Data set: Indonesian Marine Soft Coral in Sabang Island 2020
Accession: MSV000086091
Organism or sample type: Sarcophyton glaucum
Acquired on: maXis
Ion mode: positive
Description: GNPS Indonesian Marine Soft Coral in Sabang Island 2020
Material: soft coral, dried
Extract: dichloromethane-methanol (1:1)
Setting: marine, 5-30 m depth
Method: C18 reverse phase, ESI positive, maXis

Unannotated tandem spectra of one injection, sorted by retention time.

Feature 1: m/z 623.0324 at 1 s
strong (>30%): 477.985 540.003 623.032
medium (5-30%): 289.929 331.942 351.950 393.963 413.969 415.966 455.983 457.980 475.988 541.006 558.015
weak (<5%): 269.921 353.947 478.985

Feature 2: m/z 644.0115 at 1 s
strong (>30%): 325.202 327.217 339.183 341.198 644.012
medium (5-30%): 323.188 326.207 328.222 329.237 340.187 342.207 602.018

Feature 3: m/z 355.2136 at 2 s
strong (>30%): 353.200 355.216
medium (5-30%): 176.093 238.888 253.179
weak (<5%): 169.080 225.104 297.168

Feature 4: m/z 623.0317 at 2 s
strong (>30%): 477.985 540.003 623.031
medium (5-30%): 289.931 331.943 351.950 393.963 413.970 415.965 455.982 475.988 541.004 558.015
weak (<5%): 353.944 373.955 457.976

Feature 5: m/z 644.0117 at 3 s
strong (>30%): 325.200 327.218 328.221 339.182 341.198
medium (5-30%): 326.208 329.233 340.187 342.202 343.209 602.026 603.020 644.010

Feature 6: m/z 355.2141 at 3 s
strong (>30%): 353.199 355.215
medium (5-30%): 143.058 288.917
weak (<5%): 108.064 310.901 353.163

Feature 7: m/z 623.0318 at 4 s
strong (>30%): 477.985 540.003 623.032
medium (5-30%): 289.930 331.943 351.950 393.963 413.970 415.965 455.981 457.979 475.989 541.007 558.015
weak (<5%): 269.924 290.914 291.924 329.948 353.945 395.960

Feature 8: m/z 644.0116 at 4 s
strong (>30%): 325.201 327.217 339.183 341.200
medium (5-30%): 326.205 328.220 340.185 342.205 343.211 602.019 644.007

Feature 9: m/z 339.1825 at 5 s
strong (>30%): 339.184
medium (5-30%): 109.034 133.073 151.084 212.894 250.926 337.173
weak (<5%): 207.102

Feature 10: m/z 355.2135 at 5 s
strong (>30%): 355.213
medium (5-30%): 353.196
weak (<5%): 157.074 223.127

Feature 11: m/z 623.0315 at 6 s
strong (>30%): 477.985 540.003 623.031
medium (5-30%): 289.929 331.943 351.950 393.963 413.970 415.965 455.982 475.989 541.008 558.015
weak (<5%): 290.915 333.938 353.946 373.957 457.982

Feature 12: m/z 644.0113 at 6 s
strong (>30%): 325.201 327.217 339.181 341.198 644.011
medium (5-30%): 326.205 328.223 329.227 340.184 342.197 343.213 602.025 622.029
weak (<5%): 323.183 345.196

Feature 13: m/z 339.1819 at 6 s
strong (>30%): 339.181
medium (5-30%): 133.075 155.065 181.108 207.109 223.133 224.919 232.945 236.906
weak (<5%): 187.088 252.922

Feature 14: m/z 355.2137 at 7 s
strong (>30%): 353.200 355.212
medium (5-30%): 105.040
weak (<5%): 93.034 107.052 145.075 157.074 188.896 224.920 256.865 297.134 302.036

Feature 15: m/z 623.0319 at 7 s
strong (>30%): 477.985 540.004 623.031
medium (5-30%): 289.930 331.943 351.949 353.946 393.963 413.970 415.966 455.981 457.979 475.990 541.006 558.015
weak (<5%): 269.922 373.956 478.984

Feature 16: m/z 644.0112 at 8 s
strong (>30%): 325.201 327.217 339.184 341.200 644.009
medium (5-30%): 323.186 326.204 328.221 329.226 340.185 342.201 343.216 602.031
weak (<5%): 622.033

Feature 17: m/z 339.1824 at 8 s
strong (>30%): 339.182
medium (5-30%): 123.051 153.046 173.067 183.092 232.905 267.916 293.914
weak (<5%): 206.879 206.911 232.948

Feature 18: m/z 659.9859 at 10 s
strong (>30%): 339.183 341.197
medium (5-30%): 325.202 327.217 328.222 340.186 342.199 343.172 343.214 344.211 345.226 353.202 355.175 355.211 356.219 357.194 357.221 359.209

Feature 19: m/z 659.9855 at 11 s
strong (>30%): 339.181 341.198 355.214
medium (5-30%): 325.199 327.217 328.221 340.185 342.201 343.183 343.215 345.225 353.201 354.198 355.176 356.221 357.197 359.209 602.031
weak (<5%): 357.158 361.229

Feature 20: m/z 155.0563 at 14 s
strong (>30%): 109.045 110.053 155.056
medium (5-30%): 95.028 111.059 137.044

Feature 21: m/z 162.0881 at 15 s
strong (>30%): 116.077 162.088
medium (5-30%): 84.994 102.060 103.007 160.072
weak (<5%): 117.080

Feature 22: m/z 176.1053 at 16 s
strong (>30%): 84.994 174.090 176.106
medium (5-30%): 71.012 75.008 114.061 116.077 117.026 128.079
weak (<5%): 84.046 127.034

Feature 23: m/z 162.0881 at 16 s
strong (>30%): 116.078 162.088
medium (5-30%): 84.994 102.059 103.007 160.071
weak (<5%): 98.065 117.081

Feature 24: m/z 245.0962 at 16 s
strong (>30%): 137.044 186.078 245.096
medium (5-30%): 138.050 150.053 151.061 153.040 155.057 163.062 168.066 183.055 184.063 185.070 187.082 199.050 199.087 209.073 230.071
weak (<5%): 136.036 138.028 149.045 197.071

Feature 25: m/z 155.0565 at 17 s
strong (>30%): 109.045 110.053 155.057
medium (5-30%): 95.028 111.059 137.044

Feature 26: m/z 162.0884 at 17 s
strong (>30%): 116.078 162.088
medium (5-30%): 84.996 101.028 102.060 103.006 160.075
weak (<5%): 58.026 71.023 80.910 86.022 88.043 114.062 117.079 121.991 130.056 133.026 157.949

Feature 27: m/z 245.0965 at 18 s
strong (>30%): 137.044 186.078 245.096
medium (5-30%): 110.029 138.028 138.052 150.054 151.060 155.056 163.062 168.066 183.054 184.062 185.069 187.081 199.087 209.072 230.072
weak (<5%): 136.035 149.045 153.041 166.050

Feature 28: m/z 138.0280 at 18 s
strong (>30%): 92.016 94.032 138.028
medium (5-30%): 77.998 79.006 93.024 95.035 96.012 110.030
weak (<5%): 65.001 125.018 136.012

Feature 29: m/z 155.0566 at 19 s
strong (>30%): 109.046 110.053 155.056
medium (5-30%): 95.028 111.059 137.044
weak (<5%): 68.012

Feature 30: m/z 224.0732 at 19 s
strong (>30%): 118.036 146.034 151.049 161.022 176.048 178.063
medium (5-30%): 103.022 117.028 119.020 131.021 133.026 136.026 137.032 147.039 162.028 163.047 179.067 180.081 209.070
weak (<5%): 177.054 194.047 208.065

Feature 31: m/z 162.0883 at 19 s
strong (>30%): 143.046 144.054 162.089
medium (5-30%): 91.022 102.061 103.007 115.025 116.029 116.077 117.040 127.025 128.026 145.058
weak (<5%): 84.991 103.023 155.036

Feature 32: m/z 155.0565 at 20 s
strong (>30%): 109.045 110.053 155.056
medium (5-30%): 95.028 111.058 137.044
weak (<5%): 68.013

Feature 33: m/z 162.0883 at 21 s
strong (>30%): 116.077 162.088
medium (5-30%): 84.979 84.995 88.042 101.027 102.059 103.007 115.024 123.012 143.045 144.055 160.073
weak (<5%): 91.021 116.936 117.041

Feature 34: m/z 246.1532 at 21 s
strong (>30%): 137.043 186.078
medium (5-30%): 84.994 138.050 150.052 151.059 155.056 167.055 168.065 183.054 184.062 185.069 187.080 194.050 209.070 230.071 231.074
weak (<5%): 122.033 124.012 153.039 199.050 214.162

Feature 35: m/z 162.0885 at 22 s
strong (>30%): 116.077 162.087
medium (5-30%): 91.021 102.059 103.009 114.062 115.034 117.038 119.059 124.057 128.034 144.055 146.031 147.058

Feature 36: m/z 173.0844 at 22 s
strong (>30%): 144.055
medium (5-30%): 80.960 87.976 90.871 103.025 114.060 117.041 121.995 128.078 129.040 130.041 131.902 143.045 145.055 158.057
weak (<5%): 84.924 98.972 125.042 128.028 131.978

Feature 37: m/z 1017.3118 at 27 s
strong (>30%): 152.045 321.028 331.118
medium (5-30%): 295.048 322.031 332.122 472.099 474.113 500.094 501.098 651.161 679.157 830.222
weak (<5%): 153.050 286.095 831.230

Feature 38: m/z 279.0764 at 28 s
strong (>30%): 92.016 108.014 124.058 155.986 204.023
medium (5-30%): 122.043 123.049 125.061 186.011 213.093 279.077
weak (<5%): 95.028

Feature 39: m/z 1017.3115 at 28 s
strong (>30%): 152.045 321.028 331.117
medium (5-30%): 150.028 153.049 286.093 295.047 322.031 332.121 472.098 474.111 490.109 500.094 501.097 649.153 651.161 667.157 679.153 680.157 830.223 846.219 847.229

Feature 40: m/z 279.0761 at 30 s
strong (>30%): 92.017 108.014 124.058 155.987 186.012 204.023 213.093
medium (5-30%): 93.027 95.029 110.030 122.042 125.063 145.076 163.051 187.015 279.077
weak (<5%): 80.014 155.060 157.983 194.914

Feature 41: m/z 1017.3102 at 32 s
strong (>30%): 152.045 321.028 331.117
medium (5-30%): 150.029 286.093 295.049 322.033 332.118 453.053 472.094 490.113 500.094 501.099 518.104 649.150 651.159 667.160 668.157 669.170 830.213 846.212 847.225

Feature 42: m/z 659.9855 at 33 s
strong (>30%): 339.180 341.197 355.215
medium (5-30%): 152.048 187.124 315.145 325.203 327.214 340.182 341.161 342.204 343.219 344.221 353.197 355.184 356.213 357.160 357.210 574.975

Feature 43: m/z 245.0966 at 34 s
strong (>30%): 137.044 186.078 245.096
medium (5-30%): 124.961 136.040 138.043 138.985 143.032 150.053 151.060 153.040 154.049 155.057 161.108 184.063 185.066 187.082 197.074 199.050 199.086 209.072 230.072

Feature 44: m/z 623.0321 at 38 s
strong (>30%): 477.985 540.004 623.031
medium (5-30%): 289.929 331.943 351.951 393.963 413.968 415.966 455.982 457.980 475.989 541.005 558.016
weak (<5%): 269.921 329.948 373.955 478.982

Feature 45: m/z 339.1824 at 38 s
strong (>30%): 339.183
medium (5-30%): 93.037 95.049 125.067 135.090 141.072 145.075 147.055 159.053 161.078 185.107 195.097 337.165

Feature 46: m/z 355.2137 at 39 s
strong (>30%): 355.211
medium (5-30%): 93.040 95.055 107.053 109.072 128.033 133.075 179.064 228.939 353.198
weak (<5%): 159.091 168.084 173.109

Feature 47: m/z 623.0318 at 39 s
strong (>30%): 540.004 623.032
medium (5-30%): 331.943 351.949 393.962 413.970 415.966 455.982 475.989 477.985 541.004 558.015
weak (<5%): 269.922 289.931 353.946 373.955 457.979

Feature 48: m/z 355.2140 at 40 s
strong (>30%): 355.214
medium (5-30%): 105.038 133.074 145.075 147.059 185.109 196.104 237.072 353.199

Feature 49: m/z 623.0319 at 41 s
strong (>30%): 477.985 540.004 623.032
medium (5-30%): 289.930 331.942 351.950 393.963 413.969 415.966 455.982 457.977 475.989 541.006 558.015
weak (<5%): 287.933 290.913 353.945 373.956 478.983

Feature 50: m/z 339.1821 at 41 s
strong (>30%): 339.180
medium (5-30%): 87.009 109.070 121.072 125.071 134.077 144.065 157.070 165.067 179.080 179.118 207.082 208.085 226.148 277.166 295.189 313.901

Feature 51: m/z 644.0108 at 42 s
strong (>30%): 325.203 327.217 339.182 341.199 644.010
medium (5-30%): 326.204 328.218 340.183 343.207 602.024
weak (<5%): 217.038 250.919 329.231 349.152 355.217 372.986 582.010

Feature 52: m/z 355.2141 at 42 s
strong (>30%): 355.213
medium (5-30%): 109.070 143.059 188.897 353.198
weak (<5%): 105.037 119.057 131.977 133.074 166.048 183.100 225.119 256.936 262.914

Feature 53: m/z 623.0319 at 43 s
strong (>30%): 477.984 540.004 623.032
medium (5-30%): 289.931 331.943 351.950 393.962 413.970 415.966 455.982 457.980 475.989 541.007 558.015
weak (<5%): 269.922 291.924 373.955

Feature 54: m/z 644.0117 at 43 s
strong (>30%): 325.202 327.218 339.180 341.197 644.010
medium (5-30%): 326.208 328.223 329.232 340.186 342.199 345.224 498.096 602.021

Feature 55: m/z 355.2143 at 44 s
strong (>30%): 355.214
medium (5-30%): 109.031 353.194
weak (<5%): 117.039 131.057 159.090 161.103 173.110 181.075 215.090

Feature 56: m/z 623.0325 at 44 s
strong (>30%): 477.984 540.004 558.016 623.032
medium (5-30%): 289.930 331.943 351.951 393.963 413.969 415.965 455.982 457.979 475.990 541.006
weak (<5%): 269.920

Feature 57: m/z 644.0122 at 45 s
strong (>30%): 325.203 327.218 328.221 339.182 341.196 644.012
medium (5-30%): 282.987 326.210 340.180 342.200 344.213 602.030 622.021
weak (<5%): 329.197 582.004 603.023

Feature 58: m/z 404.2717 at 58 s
strong (>30%): 404.270
medium (5-30%): 147.093 390.210
weak (<5%): 84.051 109.035 143.059 191.121 199.134 231.119 241.182 339.180 347.194 402.144

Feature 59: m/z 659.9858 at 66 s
strong (>30%): 339.181 341.197 343.212
medium (5-30%): 325.199 327.221 328.221 340.184 342.198 343.180 345.233 353.195 355.182 355.215 356.181 356.218 357.194 359.210 360.210 387.178 622.033
weak (<5%): 326.206 359.176

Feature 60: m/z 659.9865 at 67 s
strong (>30%): 339.183 340.183 341.198
medium (5-30%): 325.203 327.217 328.215 342.199 343.217 345.235 353.202 355.176 355.212 356.225 357.195 358.192 359.209 360.217 417.186 622.030
weak (<5%): 262.906 446.753 602.028

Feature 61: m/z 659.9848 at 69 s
strong (>30%): 339.181 341.198
medium (5-30%): 325.205 326.202 327.226 328.224 340.188 342.200 343.184 343.211 353.197 355.178 355.213 357.192 359.210 602.021
weak (<5%): 344.213 356.218 361.222 362.228 507.505 622.038

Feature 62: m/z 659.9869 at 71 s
strong (>30%): 339.182 341.198 342.205 355.215
medium (5-30%): 325.201 327.217 340.188 343.210 344.220 345.190 353.198 354.198 355.180 356.180 356.216 357.160 357.193 359.205 602.024
weak (<5%): 498.887

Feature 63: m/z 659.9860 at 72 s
strong (>30%): 339.183 341.197 342.199 355.214
medium (5-30%): 325.201 327.219 340.186 343.175 343.213 344.219 345.202 345.229 353.200 354.199 355.178 357.194 361.222 584.808 602.019
weak (<5%): 338.170 359.180 622.013
